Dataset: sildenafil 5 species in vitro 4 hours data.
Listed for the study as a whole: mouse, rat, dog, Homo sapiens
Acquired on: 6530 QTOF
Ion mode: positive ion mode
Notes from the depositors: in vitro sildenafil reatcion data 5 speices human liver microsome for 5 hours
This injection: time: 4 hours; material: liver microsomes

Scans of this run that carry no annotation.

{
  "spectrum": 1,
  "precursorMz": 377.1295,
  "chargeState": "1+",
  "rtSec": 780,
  "msms": [[312.1639, 0.38], [284.1303, 1.00], [257.0996, 0.63], [245.1234, 0.44], [215.0840, 0.70], [209.8611, 0.65], [166.0993, 0.43], [136.0487, 0.40], [130.0503, 0.44], [117.0687, 0.38]]
}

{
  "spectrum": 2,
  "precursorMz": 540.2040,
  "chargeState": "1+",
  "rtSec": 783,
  "msms": [[377.1278, 0.23], [313.1699, 0.22], [312.1550, 0.97], [311.1509, 0.47], [284.1220, 0.60], [283.1232, 1.00], [282.1131, 0.24], [149.0729, 0.26], [124.0587, 0.23], [123.0556, 0.39]]
}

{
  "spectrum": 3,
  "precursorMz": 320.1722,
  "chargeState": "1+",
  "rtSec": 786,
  "msms": [[220.9130, 0.34], [215.8656, 0.27], [202.9125, 0.37], [186.9148, 0.56], [184.8996, 0.20], [157.0745, 0.23], [137.0012, 0.30], [127.0683, 0.34], [105.9290, 0.43], [100.0501, 1.00]]
}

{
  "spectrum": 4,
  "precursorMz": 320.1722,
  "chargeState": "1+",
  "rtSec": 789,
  "msms": [[202.9152, 0.80], [190.8269, 0.29], [159.9121, 0.52], [157.9321, 0.70], [141.9110, 0.25], [120.9510, 0.55], [118.9866, 0.56], [108.0567, 0.30], [100.1184, 0.27], [100.0478, 1.00]]
}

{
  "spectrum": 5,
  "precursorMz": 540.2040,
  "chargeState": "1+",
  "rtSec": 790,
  "msms": [[419.1419, 0.25], [377.1157, 0.42], [329.7768, 0.22], [312.1553, 1.00], [311.1466, 0.74], [284.1192, 0.20], [283.1158, 0.80], [254.0807, 0.33], [198.0636, 0.24], [123.0581, 0.44]]
}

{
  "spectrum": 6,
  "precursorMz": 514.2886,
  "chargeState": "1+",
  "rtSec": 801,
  "msms": [[490.2932, 0.07], [459.6913, 0.08], [401.2419, 0.19], [335.1537, 0.10], [335.0469, 0.12], [329.8329, 0.29], [235.2549, 0.05], [192.0491, 0.07], [117.0579, 1.00], [100.0444, 0.51]]
}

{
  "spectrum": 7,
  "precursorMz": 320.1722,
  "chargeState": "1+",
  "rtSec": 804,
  "msms": [[232.8749, 0.17], [230.0321, 0.07], [221.2393, 0.22], [202.9155, 0.13], [160.9659, 0.11], [158.0316, 0.17], [129.8629, 0.08], [114.9459, 0.42], [100.1112, 0.09], [100.0444, 1.00]]
}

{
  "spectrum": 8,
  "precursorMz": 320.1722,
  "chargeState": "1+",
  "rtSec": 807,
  "msms": [[220.9213, 0.14], [219.2204, 0.14], [202.9158, 0.23], [199.9213, 0.12], [191.0968, 0.12], [121.0932, 0.13], [121.0740, 0.21], [119.0920, 0.13], [101.0455, 0.14], [100.0486, 1.00]]
}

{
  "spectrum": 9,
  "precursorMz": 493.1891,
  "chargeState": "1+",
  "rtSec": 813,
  "msms": [[366.0979, 0.39], [313.1588, 0.49], [311.1487, 0.87], [284.1246, 0.26], [283.1158, 1.00], [239.0969, 0.21], [140.0740, 0.45], [136.0607, 0.22], [129.0987, 0.35], [123.0463, 0.23]]
}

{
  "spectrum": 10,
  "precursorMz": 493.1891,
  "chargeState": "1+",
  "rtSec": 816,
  "msms": [[393.1244, 0.45], [365.0908, 0.44], [312.1500, 0.48], [311.1497, 0.82], [297.1349, 0.50], [285.1275, 0.44], [284.1214, 0.37], [283.1200, 1.00], [269.1500, 0.32], [136.0491, 0.34]]
}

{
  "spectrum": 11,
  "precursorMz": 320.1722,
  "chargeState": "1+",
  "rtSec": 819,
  "msms": [[202.9075, 0.25], [184.1836, 0.07], [167.0934, 0.06], [162.9069, 0.07], [152.9133, 0.13], [121.9613, 0.12], [117.0640, 0.21], [100.9630, 0.11], [100.0906, 0.06], [100.0489, 1.00]]
}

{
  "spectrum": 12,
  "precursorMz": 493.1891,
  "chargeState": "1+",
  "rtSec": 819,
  "msms": [[393.1219, 0.19], [331.0761, 0.13], [312.1587, 0.23], [311.1475, 0.23], [284.1259, 0.26], [283.1218, 1.00], [270.1074, 0.20], [265.1009, 0.15], [256.0812, 0.14], [135.0164, 0.15]]
}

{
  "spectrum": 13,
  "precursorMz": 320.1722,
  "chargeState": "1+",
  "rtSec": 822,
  "msms": [[241.7535, 0.23], [220.9146, 0.24], [188.9525, 0.28], [188.9077, 0.24], [184.9120, 0.10], [169.0863, 0.10], [153.0642, 0.18], [136.8907, 0.29], [118.9759, 0.42], [100.0471, 1.00]]
}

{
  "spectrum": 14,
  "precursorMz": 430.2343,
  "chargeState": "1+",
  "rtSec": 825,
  "msms": [[400.2214, 0.61], [331.1908, 0.24], [330.1787, 1.00], [233.0162, 0.20], [230.1297, 0.72], [166.0790, 0.39], [136.0618, 0.69], [123.0740, 0.26], [110.0706, 0.27], [101.0191, 0.15]]
}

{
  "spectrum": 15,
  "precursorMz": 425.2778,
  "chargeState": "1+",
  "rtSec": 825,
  "msms": [[264.2823, 0.06], [249.8839, 0.07], [218.1302, 0.09], [216.9540, 0.08], [210.8942, 0.10], [210.1134, 0.08], [209.1360, 0.10], [208.1462, 1.00], [126.0631, 0.05], [125.0733, 0.44]]
}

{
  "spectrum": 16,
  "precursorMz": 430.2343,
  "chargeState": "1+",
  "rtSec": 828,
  "msms": [[401.2323, 0.28], [400.2237, 0.40], [330.1741, 1.00], [300.1559, 0.13], [215.0773, 0.17], [204.0557, 0.12], [180.0744, 0.20], [149.0620, 0.12], [111.0386, 0.29], [106.0516, 0.38]]
}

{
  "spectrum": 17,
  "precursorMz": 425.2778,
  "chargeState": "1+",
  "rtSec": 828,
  "msms": [[324.8763, 0.08], [292.1020, 0.12], [209.1440, 0.16], [208.1468, 1.00], [191.1135, 0.13], [162.1050, 0.09], [136.0748, 0.13], [126.0714, 0.08], [125.0713, 0.27], [120.9184, 0.18]]
}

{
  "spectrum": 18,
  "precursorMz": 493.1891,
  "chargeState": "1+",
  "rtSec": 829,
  "msms": [[419.1616, 0.21], [367.7997, 0.19], [367.0664, 0.24], [365.0886, 0.48], [331.0853, 0.20], [313.1580, 0.29], [312.1521, 0.21], [311.1453, 0.23], [293.1190, 0.17], [283.1241, 1.00]]
}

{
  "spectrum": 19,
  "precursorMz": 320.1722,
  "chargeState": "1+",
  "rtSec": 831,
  "msms": [[228.8898, 0.20], [220.9181, 0.37], [214.8645, 0.37], [202.8848, 0.15], [168.9108, 0.20], [134.8881, 0.27], [115.1126, 0.13], [115.0870, 0.15], [101.0624, 0.12], [100.0480, 1.00]]
}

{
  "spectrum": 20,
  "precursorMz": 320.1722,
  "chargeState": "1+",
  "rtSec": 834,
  "msms": [[220.9198, 0.21], [202.9088, 1.00], [188.9018, 0.19], [151.0848, 0.17], [144.9133, 0.69], [114.9477, 0.15], [112.1148, 0.38], [111.9016, 0.19], [101.0447, 0.14], [100.0497, 0.44]]
}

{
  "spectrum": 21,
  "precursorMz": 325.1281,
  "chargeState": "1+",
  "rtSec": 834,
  "msms": [[250.1289, 0.10], [232.8979, 0.12], [223.1435, 0.15], [202.9077, 1.00], [191.8969, 0.19], [180.8931, 0.32], [139.0876, 0.48], [136.1146, 0.09], [134.9616, 0.29], [130.9750, 0.14]]
}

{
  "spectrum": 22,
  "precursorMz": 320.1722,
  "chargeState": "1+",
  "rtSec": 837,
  "msms": [[220.9155, 0.25], [217.9357, 0.16], [202.9138, 0.36], [198.9306, 0.21], [184.8909, 0.11], [161.8911, 0.26], [140.9152, 0.15], [114.9484, 0.21], [109.1001, 0.58], [100.0460, 1.00]]
}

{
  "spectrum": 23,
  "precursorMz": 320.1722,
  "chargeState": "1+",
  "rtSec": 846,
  "msms": [[202.9076, 1.00], [198.9304, 0.41], [155.0157, 0.28], [154.8964, 0.20], [141.9554, 0.33], [137.8779, 0.23], [119.0322, 0.45], [113.9678, 0.20], [105.0704, 0.31], [100.0503, 0.66]]
}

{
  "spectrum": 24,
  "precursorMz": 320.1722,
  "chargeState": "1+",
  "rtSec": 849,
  "msms": [[208.0722, 0.29], [202.9034, 0.35], [159.1019, 0.52], [132.1035, 0.21], [126.9818, 0.48], [125.0543, 0.34], [120.0011, 0.25], [103.0020, 0.40], [101.0480, 0.33], [100.0482, 1.00]]
}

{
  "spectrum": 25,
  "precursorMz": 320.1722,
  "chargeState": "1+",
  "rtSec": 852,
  "msms": [[240.9064, 0.10], [221.1189, 0.04], [220.9209, 0.17], [202.9104, 0.17], [199.0848, 0.16], [163.9090, 0.30], [161.9140, 0.07], [125.0562, 0.09], [100.1372, 0.05], [100.0486, 1.00]]
}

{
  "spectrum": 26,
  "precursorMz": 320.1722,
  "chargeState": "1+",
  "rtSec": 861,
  "msms": [[220.9260, 0.07], [203.2318, 0.07], [192.0020, 0.04], [191.0820, 0.41], [182.9303, 0.22], [159.8976, 0.14], [150.0947, 0.07], [125.0506, 0.17], [115.0561, 0.12], [100.0459, 1.00]]
}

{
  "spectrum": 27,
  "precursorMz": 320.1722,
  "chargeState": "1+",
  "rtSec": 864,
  "msms": [[220.9127, 0.45], [212.8610, 0.16], [202.9104, 0.91], [188.9218, 0.12], [152.8996, 0.54], [129.9259, 0.14], [129.0954, 0.14], [126.0657, 0.63], [122.9471, 0.24], [100.0464, 1.00]]
}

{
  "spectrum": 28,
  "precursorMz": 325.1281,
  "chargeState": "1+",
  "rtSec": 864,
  "msms": [[228.8908, 0.54], [220.9265, 0.37], [202.9052, 1.00], [190.0946, 0.61], [184.9047, 0.61], [160.9504, 0.35], [158.9216, 0.37], [150.9624, 0.46], [146.9335, 0.42], [118.0863, 0.56]]
}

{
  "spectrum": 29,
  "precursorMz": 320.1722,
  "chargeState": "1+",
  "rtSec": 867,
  "msms": [[214.8668, 0.39], [156.9389, 0.42], [136.0692, 0.20], [134.8923, 0.32], [132.8662, 0.23], [128.9401, 0.44], [118.9393, 0.37], [112.1191, 0.17], [103.9383, 0.32], [100.0477, 1.00]]
}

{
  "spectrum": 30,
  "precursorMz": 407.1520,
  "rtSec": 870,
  "msms": [[332.1040, 0.28], [300.1087, 0.23], [299.1097, 0.58], [283.1112, 0.20], [255.1271, 1.00], [212.1083, 0.23], [182.9233, 0.28], [166.1003, 0.27], [123.0457, 0.20], [105.0700, 0.40]]
}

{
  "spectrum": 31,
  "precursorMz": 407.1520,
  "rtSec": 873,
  "msms": [[299.1144, 0.95], [257.1019, 0.20], [255.1228, 1.00], [243.1319, 0.17], [226.0816, 0.29], [225.0754, 0.17], [212.0764, 0.23], [182.0518, 0.23], [170.0692, 0.26], [166.1036, 0.78]]
}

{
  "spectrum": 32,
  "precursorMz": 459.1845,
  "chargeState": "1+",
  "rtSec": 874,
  "msms": [[349.0920, 0.16], [333.0848, 0.22], [331.0927, 0.20], [312.1599, 0.66], [285.1375, 0.21], [284.1237, 1.00], [283.1191, 0.25], [256.1007, 0.46], [131.0540, 0.15], [123.0839, 0.13]]
}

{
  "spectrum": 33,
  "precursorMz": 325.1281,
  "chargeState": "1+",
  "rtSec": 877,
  "msms": [[264.8784, 0.28], [220.9210, 0.39], [202.9096, 1.00], [187.9475, 0.35], [171.1167, 0.45], [159.1229, 0.17], [145.0651, 0.27], [123.0643, 0.14], [118.1070, 0.14], [107.0150, 0.58]]
}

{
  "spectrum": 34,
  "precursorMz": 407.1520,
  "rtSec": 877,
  "msms": [[299.1133, 0.54], [283.1215, 0.44], [272.1168, 0.12], [256.1253, 0.25], [255.1244, 1.00], [226.0870, 0.20], [172.0830, 0.21], [171.0787, 0.10], [166.0965, 0.35], [118.0509, 0.11]]
}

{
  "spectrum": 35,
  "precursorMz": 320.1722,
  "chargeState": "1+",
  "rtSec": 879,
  "msms": [[250.1129, 0.16], [205.8946, 0.25], [202.9066, 0.38], [200.9369, 0.24], [198.9268, 0.20], [194.1365, 0.14], [186.9149, 0.12], [184.8939, 0.18], [127.0298, 0.16], [100.0500, 1.00]]
}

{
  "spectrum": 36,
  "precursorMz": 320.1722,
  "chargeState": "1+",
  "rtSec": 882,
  "msms": [[202.9123, 1.00], [172.8692, 0.39], [152.9001, 0.92], [146.9380, 0.29], [140.9562, 0.38], [135.0424, 0.37], [125.0564, 0.36], [123.0494, 0.78], [103.9551, 0.31], [100.0483, 1.00]]
}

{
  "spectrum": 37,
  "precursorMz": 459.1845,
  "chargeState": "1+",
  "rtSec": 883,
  "msms": [[378.1349, 0.25], [377.1319, 0.34], [335.0617, 0.20], [331.0964, 0.44], [313.1576, 0.74], [312.1580, 1.00], [294.8063, 0.40], [284.1244, 0.79], [227.0960, 0.30], [166.0933, 0.17]]
}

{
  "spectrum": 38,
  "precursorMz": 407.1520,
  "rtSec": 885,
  "msms": [[349.7611, 0.18], [300.1198, 0.23], [299.1124, 0.86], [285.1342, 0.24], [283.1236, 0.55], [255.1265, 1.00], [213.0844, 0.29], [171.0822, 0.17], [166.0983, 0.40], [157.0764, 0.20]]
}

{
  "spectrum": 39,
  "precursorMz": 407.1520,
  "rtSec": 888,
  "msms": [[300.1184, 0.35], [299.1148, 1.00], [283.1238, 0.36], [255.1290, 0.51], [227.0933, 0.09], [226.0895, 0.25], [166.0968, 0.46], [158.0428, 0.10], [147.0541, 0.20], [121.0756, 0.15]]
}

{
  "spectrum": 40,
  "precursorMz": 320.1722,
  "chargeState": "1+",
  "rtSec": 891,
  "msms": [[202.9070, 0.20], [181.9666, 0.18], [176.0182, 0.04], [173.1208, 0.06], [173.0937, 0.14], [172.9351, 0.41], [161.1153, 0.24], [153.0209, 0.05], [101.0627, 0.16], [100.0450, 1.00]]
}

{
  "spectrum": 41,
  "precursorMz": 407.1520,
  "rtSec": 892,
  "msms": [[334.8350, 0.33], [299.1184, 1.00], [284.1137, 0.38], [283.1220, 0.96], [271.0862, 0.35], [256.1367, 0.43], [255.1275, 0.65], [254.1207, 0.33], [223.0651, 0.40], [166.1019, 0.63]]
}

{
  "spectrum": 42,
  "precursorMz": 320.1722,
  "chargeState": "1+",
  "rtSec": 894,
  "msms": [[256.8948, 0.12], [256.8256, 0.34], [159.8998, 0.46], [130.8678, 0.20], [130.0014, 0.15], [125.0594, 0.43], [122.9545, 0.26], [117.0648, 0.13], [101.0491, 0.16], [100.0464, 1.00]]
}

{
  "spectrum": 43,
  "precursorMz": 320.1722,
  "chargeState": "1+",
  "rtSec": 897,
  "msms": [[292.7582, 0.10], [215.8695, 0.13], [202.9063, 0.14], [188.9021, 0.06], [184.9252, 0.18], [151.0079, 0.33], [122.9453, 0.05], [112.1101, 0.11], [100.1059, 0.09], [100.0489, 1.00]]
}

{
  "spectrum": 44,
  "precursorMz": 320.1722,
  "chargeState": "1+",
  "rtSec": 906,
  "msms": [[202.9061, 0.25], [193.0852, 0.27], [132.9716, 0.36], [125.0537, 0.12], [120.9128, 0.22], [119.0888, 0.45], [113.0354, 0.14], [105.0714, 0.16], [101.0533, 0.11], [100.0450, 1.00]]
}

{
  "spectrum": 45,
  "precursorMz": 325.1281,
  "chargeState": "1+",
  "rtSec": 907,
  "msms": [[300.8683, 0.13], [251.9690, 0.14], [220.9179, 0.27], [209.9493, 0.24], [202.9061, 1.00], [197.0962, 0.29], [176.9560, 0.19], [176.8940, 0.18], [146.0940, 0.26], [135.0406, 0.36]]
}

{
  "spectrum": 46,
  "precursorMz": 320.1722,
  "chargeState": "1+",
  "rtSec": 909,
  "msms": [[202.9106, 1.00], [198.9799, 0.21], [184.8977, 0.33], [181.9406, 0.09], [160.9607, 0.47], [156.9619, 0.51], [136.9245, 0.17], [131.0894, 0.13], [109.1017, 0.90], [100.0517, 0.69]]
}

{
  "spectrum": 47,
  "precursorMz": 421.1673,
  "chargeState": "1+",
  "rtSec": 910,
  "msms": [[300.1262, 0.21], [299.1153, 0.94], [286.1364, 0.20], [285.1272, 0.18], [283.1158, 0.52], [257.1237, 0.29], [255.1248, 1.00], [188.8300, 0.23], [166.0931, 0.22], [124.0705, 0.20]]
}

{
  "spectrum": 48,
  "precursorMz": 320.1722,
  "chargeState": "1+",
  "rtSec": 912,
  "msms": [[243.9951, 0.29], [232.1156, 0.10], [186.9154, 0.06], [178.8959, 0.05], [162.8359, 0.09], [125.0584, 0.41], [119.0939, 0.12], [112.8966, 0.12], [101.0624, 0.14], [100.0473, 1.00]]
}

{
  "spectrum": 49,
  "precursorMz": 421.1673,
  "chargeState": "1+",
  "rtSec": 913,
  "msms": [[303.7832, 0.15], [299.1165, 0.86], [285.1352, 0.10], [283.1172, 0.21], [267.0880, 0.10], [256.1324, 0.14], [255.1273, 1.00], [239.1179, 0.11], [202.0550, 0.14], [137.0678, 0.20]]
}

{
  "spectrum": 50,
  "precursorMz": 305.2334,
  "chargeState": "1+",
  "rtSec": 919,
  "msms": [[218.0634, 0.34], [217.0427, 0.41], [214.8623, 0.14], [203.0373, 0.20], [202.9070, 0.19], [172.8576, 0.26], [161.0567, 1.00], [146.1122, 0.28], [119.0789, 0.38], [100.9236, 0.33]]
}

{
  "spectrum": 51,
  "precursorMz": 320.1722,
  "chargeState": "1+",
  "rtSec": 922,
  "msms": [[240.8544, 0.34], [200.9172, 0.11], [196.8712, 0.10], [182.9225, 0.13], [168.8986, 0.16], [154.9230, 0.11], [125.0579, 0.29], [121.0999, 0.39], [101.0567, 0.22], [100.0488, 1.00]]
}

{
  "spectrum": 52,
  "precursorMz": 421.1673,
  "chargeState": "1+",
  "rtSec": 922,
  "msms": [[300.1165, 0.12], [299.1166, 0.78], [283.1252, 0.40], [256.1198, 0.12], [255.1254, 1.00], [254.0735, 0.08], [226.0814, 0.09], [184.0762, 0.07], [166.0970, 0.34], [136.0496, 0.11]]
}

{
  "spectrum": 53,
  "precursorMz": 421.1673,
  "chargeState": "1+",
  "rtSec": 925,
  "msms": [[300.1177, 0.42], [299.1202, 0.42], [285.1391, 0.30], [284.1104, 0.12], [283.1176, 0.47], [256.1281, 0.16], [255.1254, 1.00], [240.0987, 0.15], [228.0943, 0.21], [166.0985, 0.16]]
}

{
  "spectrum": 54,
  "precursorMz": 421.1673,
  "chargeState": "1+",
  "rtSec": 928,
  "msms": [[299.1162, 0.85], [286.1306, 0.32], [285.1378, 0.14], [283.1205, 1.00], [255.1243, 0.91], [241.0680, 0.16], [191.1372, 0.15], [185.0762, 0.13], [166.0969, 0.15], [152.0353, 0.19]]
}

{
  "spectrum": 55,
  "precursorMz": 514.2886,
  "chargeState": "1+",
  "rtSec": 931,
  "msms": [[465.1034, 0.33], [392.7974, 0.57], [338.0419, 0.52], [308.9933, 0.60], [290.7910, 0.30], [229.1026, 0.27], [167.8068, 0.14], [152.0698, 0.74], [106.0063, 0.18], [100.0497, 1.00]]
}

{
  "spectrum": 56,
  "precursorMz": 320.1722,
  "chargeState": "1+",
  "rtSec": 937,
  "msms": [[244.8615, 0.27], [182.9439, 0.15], [182.9077, 0.16], [180.9165, 0.30], [172.9389, 0.14], [159.0691, 0.35], [143.0731, 0.14], [140.9610, 0.17], [125.0605, 0.28], [100.0460, 1.00]]
}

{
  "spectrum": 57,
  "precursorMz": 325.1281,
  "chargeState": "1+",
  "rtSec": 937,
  "msms": [[282.8807, 0.33], [205.0670, 0.18], [202.9026, 0.40], [194.8717, 0.31], [178.9520, 1.00], [167.9050, 0.40], [149.0270, 0.18], [141.0269, 0.19], [110.9721, 0.60], [105.0657, 0.43]]
}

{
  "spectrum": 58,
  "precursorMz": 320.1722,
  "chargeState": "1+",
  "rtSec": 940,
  "msms": [[245.8901, 0.25], [231.1262, 0.33], [184.8944, 0.57], [171.0575, 0.19], [129.8693, 0.28], [125.0558, 1.00], [123.0804, 0.62], [110.8951, 0.23], [105.0692, 0.41], [100.0424, 0.34]]
}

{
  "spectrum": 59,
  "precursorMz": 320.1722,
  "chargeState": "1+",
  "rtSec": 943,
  "msms": [[200.9379, 0.13], [198.9365, 0.25], [152.9038, 0.21], [140.9525, 0.70], [136.0770, 0.18], [134.1044, 0.09], [125.0622, 0.13], [123.0537, 0.20], [120.9868, 0.09], [100.0491, 1.00]]
}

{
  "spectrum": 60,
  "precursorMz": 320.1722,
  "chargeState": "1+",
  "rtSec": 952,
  "msms": [[262.1380, 0.16], [202.8624, 0.28], [200.9173, 0.14], [173.1391, 0.37], [133.0597, 0.29], [125.0595, 1.00], [123.0485, 0.25], [115.0740, 0.18], [112.9577, 0.17], [100.0518, 0.77]]
}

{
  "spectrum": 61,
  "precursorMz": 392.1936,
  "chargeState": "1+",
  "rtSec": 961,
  "msms": [[340.8524, 0.18], [292.8577, 0.31], [290.8121, 0.15], [269.0937, 0.15], [203.0602, 0.27], [198.0942, 0.12], [158.0669, 0.16], [156.8924, 0.18], [150.0508, 0.61], [101.0494, 1.00]]
}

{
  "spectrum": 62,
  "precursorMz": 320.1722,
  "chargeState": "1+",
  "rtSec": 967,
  "msms": [[230.0755, 0.20], [202.9130, 0.20], [184.9058, 0.16], [160.0866, 0.33], [151.8713, 0.17], [147.9183, 0.22], [138.9876, 0.22], [125.0610, 0.26], [121.9449, 0.23], [100.0449, 1.00]]
}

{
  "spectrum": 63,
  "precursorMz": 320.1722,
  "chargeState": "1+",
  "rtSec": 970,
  "msms": [[231.8614, 0.16], [215.2200, 0.18], [215.1830, 0.59], [202.9061, 0.50], [198.9354, 0.35], [184.8938, 0.26], [141.0588, 0.13], [101.8832, 0.12], [101.0614, 0.30], [100.0487, 1.00]]
}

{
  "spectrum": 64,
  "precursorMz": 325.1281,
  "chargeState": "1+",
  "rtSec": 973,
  "msms": [[232.8707, 0.12], [220.9207, 0.66], [194.8708, 0.70], [145.0952, 1.00], [138.8818, 0.29], [130.0779, 0.13], [123.0774, 0.44], [114.0842, 0.38], [106.0588, 0.34], [101.0544, 0.80]]
}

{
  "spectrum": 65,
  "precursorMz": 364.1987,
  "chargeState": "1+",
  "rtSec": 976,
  "msms": [[228.8805, 0.17], [202.9175, 0.21], [175.1029, 0.39], [157.9774, 0.14], [141.9043, 0.24], [134.8907, 0.39], [123.1062, 0.15], [123.0714, 0.65], [112.9717, 0.12], [100.0460, 1.00]]
}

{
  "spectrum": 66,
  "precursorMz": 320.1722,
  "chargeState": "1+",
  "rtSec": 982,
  "msms": [[202.9107, 0.12], [198.9321, 0.16], [184.9056, 0.04], [171.0616, 0.10], [162.9128, 0.23], [125.0596, 0.14], [107.0844, 0.10], [101.0560, 0.44], [100.0893, 0.03], [100.0489, 1.00]]
}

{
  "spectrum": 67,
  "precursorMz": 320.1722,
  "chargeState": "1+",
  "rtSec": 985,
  "msms": [[203.0911, 0.53], [202.9152, 1.00], [184.9003, 0.18], [178.9631, 0.43], [171.0685, 0.16], [168.9380, 0.40], [155.0833, 0.25], [147.0427, 0.29], [140.9485, 0.43], [100.0478, 0.53]]
}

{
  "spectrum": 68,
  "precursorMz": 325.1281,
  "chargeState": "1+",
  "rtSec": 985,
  "msms": [[264.8821, 0.40], [262.8792, 0.60], [220.9164, 0.61], [220.8789, 0.77], [202.9115, 1.00], [194.8792, 0.44], [186.9143, 0.42], [120.9479, 0.48], [116.9913, 0.55], [105.0313, 0.43]]
}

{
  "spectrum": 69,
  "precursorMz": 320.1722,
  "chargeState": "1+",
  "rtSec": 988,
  "msms": [[220.9185, 0.42], [202.9163, 0.09], [158.8738, 0.13], [152.8999, 0.14], [144.9928, 0.11], [114.9548, 0.13], [109.0640, 0.19], [101.0479, 0.46], [100.1071, 0.19], [100.0499, 1.00]]
}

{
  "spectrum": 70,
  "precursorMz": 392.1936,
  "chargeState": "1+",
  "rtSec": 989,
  "msms": [[321.1370, 0.16], [256.8540, 0.16], [254.8561, 0.33], [199.8364, 0.17], [169.0498, 0.27], [137.0707, 0.22], [136.0665, 1.00], [128.8705, 0.28], [123.0507, 0.30], [100.0438, 0.22]]
}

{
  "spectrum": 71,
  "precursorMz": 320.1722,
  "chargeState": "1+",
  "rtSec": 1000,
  "msms": [[202.9108, 1.00], [200.9340, 0.40], [196.8688, 0.27], [171.0943, 0.33], [145.0802, 0.16], [145.0350, 0.66], [137.0283, 0.39], [122.9906, 0.26], [105.0663, 0.36], [100.0459, 0.86]]
}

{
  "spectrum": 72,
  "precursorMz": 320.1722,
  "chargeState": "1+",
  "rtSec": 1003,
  "msms": [[202.9047, 0.46], [188.0915, 0.33], [178.9599, 0.15], [164.0293, 0.16], [159.0187, 0.23], [158.9229, 0.65], [148.9713, 0.36], [140.9798, 0.15], [131.0811, 0.27], [100.0466, 1.00]]
}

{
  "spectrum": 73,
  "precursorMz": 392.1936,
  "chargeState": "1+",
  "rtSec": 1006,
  "msms": [[340.8449, 0.33], [232.8686, 0.40], [205.0800, 0.38], [188.8506, 0.32], [171.0604, 0.23], [157.0396, 0.30], [144.9686, 0.51], [126.0596, 0.26], [108.0435, 0.27], [100.0475, 1.00]]
}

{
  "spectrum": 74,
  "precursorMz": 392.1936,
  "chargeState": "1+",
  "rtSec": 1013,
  "msms": [[324.3941, 0.17], [287.8468, 0.19], [275.9481, 0.09], [220.9480, 0.27], [171.0294, 0.33], [148.0838, 0.31], [138.9599, 0.15], [136.0625, 0.22], [111.0832, 0.37], [100.0504, 1.00]]
}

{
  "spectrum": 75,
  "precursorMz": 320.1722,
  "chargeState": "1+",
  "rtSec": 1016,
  "msms": [[222.8818, 0.59], [215.8654, 0.31], [210.9765, 0.65], [194.8777, 0.53], [140.9531, 0.51], [133.8732, 0.32], [125.0527, 0.50], [101.0510, 0.34], [100.0830, 0.27], [100.0471, 1.00]]
}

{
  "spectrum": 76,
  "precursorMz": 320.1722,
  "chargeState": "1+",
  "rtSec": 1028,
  "msms": [[309.7057, 0.99], [264.0481, 0.08], [202.9123, 0.36], [184.8977, 0.21], [128.9479, 0.17], [125.0610, 1.00], [120.0686, 0.29], [103.0833, 0.08], [101.0527, 0.19], [100.0461, 0.13]]
}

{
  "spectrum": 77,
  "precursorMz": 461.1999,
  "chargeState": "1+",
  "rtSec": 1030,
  "msms": [[313.1645, 0.04], [312.1595, 0.13], [311.1519, 0.14], [299.1160, 0.13], [285.1318, 0.06], [284.1252, 0.25], [283.1213, 1.00], [282.1133, 0.05], [255.1236, 0.11], [254.0819, 0.10]]
}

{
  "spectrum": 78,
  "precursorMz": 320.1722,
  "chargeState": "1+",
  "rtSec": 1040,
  "msms": [[298.0734, 0.24], [270.1025, 0.16], [204.9786, 0.33], [202.9091, 0.30], [142.0187, 0.32], [140.9201, 0.14], [128.9393, 0.24], [106.0312, 0.62], [101.0844, 0.13], [100.0475, 1.00]]
}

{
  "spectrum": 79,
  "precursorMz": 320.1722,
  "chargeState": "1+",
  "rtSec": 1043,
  "msms": [[284.1370, 0.10], [281.0154, 0.19], [202.9072, 0.10], [172.8669, 0.11], [156.8650, 0.13], [150.0957, 0.29], [148.9048, 0.15], [103.0011, 0.24], [102.9617, 0.08], [100.0502, 1.00]]
}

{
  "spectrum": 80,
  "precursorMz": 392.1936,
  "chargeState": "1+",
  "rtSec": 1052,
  "msms": [[261.1740, 0.06], [249.1315, 0.11], [230.2377, 0.09], [169.0498, 0.12], [161.0691, 0.06], [123.0818, 0.25], [118.9229, 0.12], [102.0845, 0.06], [102.0514, 0.20], [100.0454, 1.00]]
}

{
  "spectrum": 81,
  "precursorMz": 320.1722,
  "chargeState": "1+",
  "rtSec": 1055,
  "msms": [[202.9979, 0.06], [184.8971, 0.20], [182.9117, 0.15], [179.9514, 0.16], [176.8528, 0.05], [148.0533, 0.05], [125.0593, 0.21], [124.9626, 0.35], [119.0512, 0.17], [100.0466, 1.00]]
}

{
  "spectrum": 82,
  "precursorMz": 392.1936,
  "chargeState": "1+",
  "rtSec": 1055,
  "msms": [[312.0470, 0.31], [280.8880, 0.13], [194.9656, 0.63], [165.1146, 0.11], [165.0707, 0.33], [161.0648, 0.71], [136.0640, 0.52], [133.0703, 0.22], [120.0530, 0.11], [100.0505, 1.00]]
}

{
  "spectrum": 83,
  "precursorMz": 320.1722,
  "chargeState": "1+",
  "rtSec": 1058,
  "msms": [[220.9179, 0.19], [191.8407, 0.19], [186.9103, 0.23], [181.0496, 0.19], [178.0734, 0.30], [151.0791, 0.28], [128.9194, 0.22], [118.0926, 0.32], [101.0418, 0.24], [100.0475, 1.00]]
}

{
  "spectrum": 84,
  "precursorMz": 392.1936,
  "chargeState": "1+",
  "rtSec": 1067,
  "msms": [[314.1088, 0.44], [301.0107, 0.52], [269.6982, 0.23], [240.8919, 0.69], [214.8592, 0.33], [209.1474, 0.53], [204.8813, 0.25], [139.0708, 1.00], [134.0609, 0.88], [100.0463, 0.71]]
}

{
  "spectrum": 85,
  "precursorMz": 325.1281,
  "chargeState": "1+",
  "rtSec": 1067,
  "msms": [[224.9042, 0.28], [210.8605, 0.63], [202.9104, 1.00], [194.8846, 0.32], [165.8729, 0.27], [157.9379, 0.38], [150.9648, 0.25], [137.8686, 0.45], [134.9601, 0.25], [112.9914, 0.51]]
}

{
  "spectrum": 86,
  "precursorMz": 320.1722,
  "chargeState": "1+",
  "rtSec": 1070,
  "msms": [[220.9216, 0.31], [206.0746, 0.39], [202.9141, 0.26], [188.8757, 0.31], [176.0064, 0.24], [148.9666, 0.24], [128.9500, 0.07], [101.0774, 0.07], [100.1171, 0.08], [100.0498, 1.00]]
}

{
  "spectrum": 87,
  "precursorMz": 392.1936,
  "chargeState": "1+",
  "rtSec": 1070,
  "msms": [[333.1960, 0.16], [292.8528, 0.11], [200.1041, 0.95], [162.9543, 0.08], [162.9120, 0.40], [152.9009, 0.35], [139.0759, 0.14], [136.0564, 0.23], [119.1285, 0.09], [100.0484, 1.00]]
}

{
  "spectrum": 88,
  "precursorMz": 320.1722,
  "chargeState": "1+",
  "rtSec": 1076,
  "msms": [[202.9000, 0.29], [200.1290, 0.13], [198.9355, 0.14], [176.8930, 0.15], [175.0304, 0.24], [147.0867, 0.13], [113.0667, 0.14], [109.0732, 0.34], [101.0491, 0.32], [100.0492, 1.00]]
}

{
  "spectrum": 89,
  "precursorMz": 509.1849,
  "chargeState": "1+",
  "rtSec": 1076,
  "msms": [[393.1188, 0.21], [365.0943, 0.15], [333.0947, 0.20], [311.1581, 0.52], [299.0991, 0.16], [296.1329, 0.16], [285.1392, 0.24], [284.1239, 0.33], [283.1230, 1.00], [237.0854, 0.17]]
}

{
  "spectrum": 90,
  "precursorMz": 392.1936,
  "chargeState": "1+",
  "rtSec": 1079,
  "msms": [[322.9213, 0.20], [300.1047, 0.06], [293.0926, 0.06], [274.0284, 0.08], [232.8551, 0.07], [198.8963, 0.10], [150.0513, 0.13], [136.0652, 0.40], [108.0479, 0.06], [100.0471, 1.00]]
}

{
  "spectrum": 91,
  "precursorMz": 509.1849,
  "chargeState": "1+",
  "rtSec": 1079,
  "msms": [[492.1801, 0.07], [394.1241, 0.08], [377.1328, 0.09], [312.1527, 0.14], [311.1506, 0.54], [299.1172, 0.20], [296.1321, 0.09], [284.1221, 0.17], [283.1230, 1.00], [282.1089, 0.08]]
}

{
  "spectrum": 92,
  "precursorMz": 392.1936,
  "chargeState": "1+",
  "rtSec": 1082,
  "msms": [[378.8975, 0.41], [274.8455, 0.22], [258.9149, 0.16], [249.1086, 0.17], [232.8711, 0.23], [214.8920, 0.25], [145.1073, 0.48], [136.0560, 0.15], [129.0734, 0.23], [100.0474, 1.00]]
}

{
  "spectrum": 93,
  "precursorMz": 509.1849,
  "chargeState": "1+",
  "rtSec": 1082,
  "msms": [[393.1238, 0.26], [313.1482, 0.13], [312.1524, 0.18], [311.1537, 0.36], [299.1185, 0.10], [283.1207, 1.00], [282.1147, 0.12], [253.0742, 0.08], [186.0771, 0.13], [164.0753, 0.10]]
}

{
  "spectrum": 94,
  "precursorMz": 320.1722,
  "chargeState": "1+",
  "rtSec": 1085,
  "msms": [[285.8811, 0.09], [259.1433, 0.11], [226.2708, 0.07], [220.9139, 0.18], [202.9183, 0.07], [188.9912, 0.07], [151.9729, 0.09], [130.8664, 0.31], [101.0475, 0.08], [100.0476, 1.00]]
}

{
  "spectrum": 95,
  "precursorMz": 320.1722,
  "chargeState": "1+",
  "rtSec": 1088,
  "msms": [[246.8905, 0.22], [220.9117, 0.31], [183.9410, 0.33], [174.9131, 0.36], [166.0686, 0.19], [145.0940, 0.20], [125.0608, 0.40], [118.0030, 0.22], [101.0578, 0.43], [100.0475, 1.00]]
}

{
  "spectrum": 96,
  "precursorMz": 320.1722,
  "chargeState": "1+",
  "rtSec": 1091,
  "msms": [[276.8141, 0.25], [248.1221, 0.17], [220.9167, 0.22], [204.9384, 0.47], [142.9997, 1.00], [139.9602, 0.22], [130.9419, 0.32], [125.0634, 0.28], [110.9324, 0.23], [100.0473, 0.98]]
}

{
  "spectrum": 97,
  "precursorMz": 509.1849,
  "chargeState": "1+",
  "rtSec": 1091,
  "msms": [[393.1252, 0.19], [327.1479, 0.15], [313.1486, 0.23], [311.1546, 0.40], [299.1183, 0.13], [284.1254, 0.56], [283.1196, 1.00], [278.0993, 0.19], [225.0784, 0.26], [165.0481, 0.26]]
}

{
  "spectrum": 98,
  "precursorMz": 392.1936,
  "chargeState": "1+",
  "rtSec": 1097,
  "msms": [[326.7995, 0.16], [292.8727, 0.23], [292.8366, 0.53], [260.8932, 0.10], [139.0760, 0.24], [128.9873, 0.18], [121.0976, 0.27], [119.0875, 0.31], [115.0585, 0.13], [100.0471, 1.00]]
}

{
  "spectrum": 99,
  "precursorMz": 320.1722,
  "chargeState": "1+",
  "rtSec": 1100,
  "msms": [[262.9170, 0.29], [210.8651, 0.28], [210.1610, 0.12], [202.9175, 0.13], [196.9689, 0.19], [180.9747, 0.49], [177.1246, 0.14], [140.9506, 0.30], [110.9777, 1.00], [100.0512, 0.95]]
}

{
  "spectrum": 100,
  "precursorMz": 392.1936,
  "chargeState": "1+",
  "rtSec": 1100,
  "msms": [[340.8814, 0.08], [272.8477, 0.06], [264.1688, 0.06], [256.8256, 0.03], [244.8985, 0.03], [222.0693, 0.13], [218.0121, 0.04], [138.0587, 0.24], [100.1118, 0.04], [100.0440, 1.00]]
}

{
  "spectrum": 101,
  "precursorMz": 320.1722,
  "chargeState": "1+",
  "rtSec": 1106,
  "msms": [[220.9152, 0.48], [198.9201, 0.11], [160.9105, 0.46], [125.9112, 0.19], [125.0657, 0.83], [113.0600, 0.30], [105.0676, 0.52], [104.0043, 0.57], [101.0511, 0.67], [100.0475, 1.00]]
}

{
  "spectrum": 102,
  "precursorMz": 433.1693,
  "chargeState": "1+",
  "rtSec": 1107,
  "msms": [[300.1169, 0.35], [299.1180, 1.00], [284.1277, 0.27], [283.1183, 0.43], [256.1237, 0.22], [255.1269, 0.69], [254.0775, 0.17], [213.0794, 0.16], [187.0515, 0.13], [166.1003, 0.27]]
}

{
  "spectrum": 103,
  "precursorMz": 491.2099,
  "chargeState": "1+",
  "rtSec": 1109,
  "msms": [[405.1418, 0.13], [404.1399, 0.36], [377.1310, 0.20], [331.0857, 0.08], [313.1617, 0.20], [312.1599, 1.00], [311.1517, 0.40], [284.1233, 0.09], [283.1193, 0.53], [100.0972, 0.17]]
}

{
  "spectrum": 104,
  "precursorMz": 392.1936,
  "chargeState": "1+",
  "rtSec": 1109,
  "msms": [[346.9763, 0.43], [274.8378, 0.30], [212.8678, 0.30], [182.9296, 0.68], [148.0395, 0.30], [136.0549, 0.26], [128.0574, 0.34], [103.0494, 1.00], [101.0498, 0.55], [100.0472, 0.53]]
}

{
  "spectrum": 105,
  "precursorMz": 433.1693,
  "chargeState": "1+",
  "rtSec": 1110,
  "msms": [[300.1148, 0.32], [299.1170, 1.00], [284.1244, 0.21], [283.1186, 0.29], [256.1125, 0.17], [255.1280, 0.90], [241.0950, 0.10], [240.1203, 0.11], [166.1005, 0.24], [145.0978, 0.13]]
}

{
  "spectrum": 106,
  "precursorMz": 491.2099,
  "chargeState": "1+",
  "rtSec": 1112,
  "msms": [[405.1376, 0.12], [404.1384, 0.60], [378.1289, 0.12], [377.1317, 0.22], [313.1646, 0.34], [312.1604, 1.00], [311.1519, 0.61], [284.1242, 0.20], [283.1217, 0.46], [100.0938, 0.22]]
}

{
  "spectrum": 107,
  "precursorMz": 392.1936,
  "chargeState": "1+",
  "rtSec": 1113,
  "msms": [[228.9178, 0.19], [189.0532, 0.21], [160.0237, 0.13], [150.0528, 0.17], [147.0040, 0.14], [136.0871, 0.06], [136.0533, 0.08], [106.9845, 0.07], [101.0470, 0.21], [100.0496, 1.00]]
}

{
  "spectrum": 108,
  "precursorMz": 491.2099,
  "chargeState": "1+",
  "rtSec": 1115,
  "msms": [[405.1464, 0.14], [404.1423, 0.52], [377.1300, 0.27], [325.1631, 0.13], [313.1624, 0.26], [312.1604, 1.00], [311.1523, 0.34], [284.1246, 0.21], [283.1205, 0.45], [100.0947, 0.26]]
}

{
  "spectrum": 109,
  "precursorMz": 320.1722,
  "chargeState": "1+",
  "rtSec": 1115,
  "msms": [[215.8774, 0.15], [202.9082, 0.10], [197.0121, 0.10], [192.9943, 0.05], [184.8982, 0.24], [166.9334, 0.14], [127.0389, 0.05], [109.0602, 0.09], [101.8600, 0.06], [100.0481, 1.00]]
}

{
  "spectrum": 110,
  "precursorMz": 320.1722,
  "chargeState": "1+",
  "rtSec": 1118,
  "msms": [[220.9468, 0.35], [189.0872, 0.22], [171.0635, 0.20], [162.9067, 0.33], [154.8897, 0.16], [134.9928, 0.46], [126.0590, 0.12], [115.0652, 0.22], [106.9876, 0.19], [100.0460, 1.00]]
}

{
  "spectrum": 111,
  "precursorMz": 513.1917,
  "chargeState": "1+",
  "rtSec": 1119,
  "msms": [[426.1299, 0.17], [348.1504, 0.18], [335.1507, 0.38], [334.1403, 1.00], [321.0898, 0.11], [319.1174, 0.38], [299.2394, 0.13], [215.1396, 0.13], [183.1127, 0.12], [141.0691, 0.12]]
}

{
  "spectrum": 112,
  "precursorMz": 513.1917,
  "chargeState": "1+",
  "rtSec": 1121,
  "msms": [[392.1671, 0.07], [335.1482, 0.41], [334.1412, 1.00], [319.1130, 0.44], [259.1658, 0.08], [211.1384, 0.11], [135.1144, 0.18], [133.0978, 0.10], [123.0533, 0.08], [100.0498, 0.17]]
}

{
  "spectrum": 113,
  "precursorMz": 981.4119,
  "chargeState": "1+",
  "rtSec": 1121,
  "msms": [[493.2143, 0.11], [492.2119, 0.25], [491.2108, 1.00], [404.1442, 0.04]]
}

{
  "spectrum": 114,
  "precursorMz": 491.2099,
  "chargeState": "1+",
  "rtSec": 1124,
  "msms": [[405.1401, 0.16], [404.1407, 0.47], [377.1301, 0.27], [313.1615, 0.22], [312.1579, 1.00], [311.1514, 0.44], [297.1344, 0.10], [284.1239, 0.19], [283.1208, 0.38], [100.0962, 0.16]]
}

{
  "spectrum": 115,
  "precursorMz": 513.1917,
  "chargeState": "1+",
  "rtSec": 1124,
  "msms": [[393.1675, 0.10], [392.1617, 0.09], [348.1436, 0.20], [335.1506, 0.39], [334.1436, 1.00], [319.1197, 0.22], [281.9505, 0.10], [280.9228, 0.15], [147.1208, 0.17], [100.0433, 0.10]]
}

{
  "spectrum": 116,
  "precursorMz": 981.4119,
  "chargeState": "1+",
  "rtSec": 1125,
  "msms": [[493.2053, 0.10], [492.2105, 0.38], [491.2082, 1.00], [405.1365, 0.02], [404.1391, 0.07]]
}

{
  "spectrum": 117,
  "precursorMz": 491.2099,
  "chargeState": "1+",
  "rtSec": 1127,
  "msms": [[405.1418, 0.12], [404.1412, 0.41], [377.1268, 0.13], [326.1754, 0.13], [313.1631, 0.17], [312.1592, 1.00], [311.1513, 0.34], [284.1260, 0.17], [283.1205, 0.50], [100.0937, 0.22]]
}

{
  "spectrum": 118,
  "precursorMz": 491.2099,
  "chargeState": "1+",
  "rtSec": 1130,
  "msms": [[405.1455, 0.14], [404.1387, 0.53], [377.1264, 0.19], [326.1699, 0.11], [313.1600, 0.27], [312.1585, 1.00], [311.1536, 0.31], [284.1252, 0.23], [283.1221, 0.48], [100.0943, 0.21]]
}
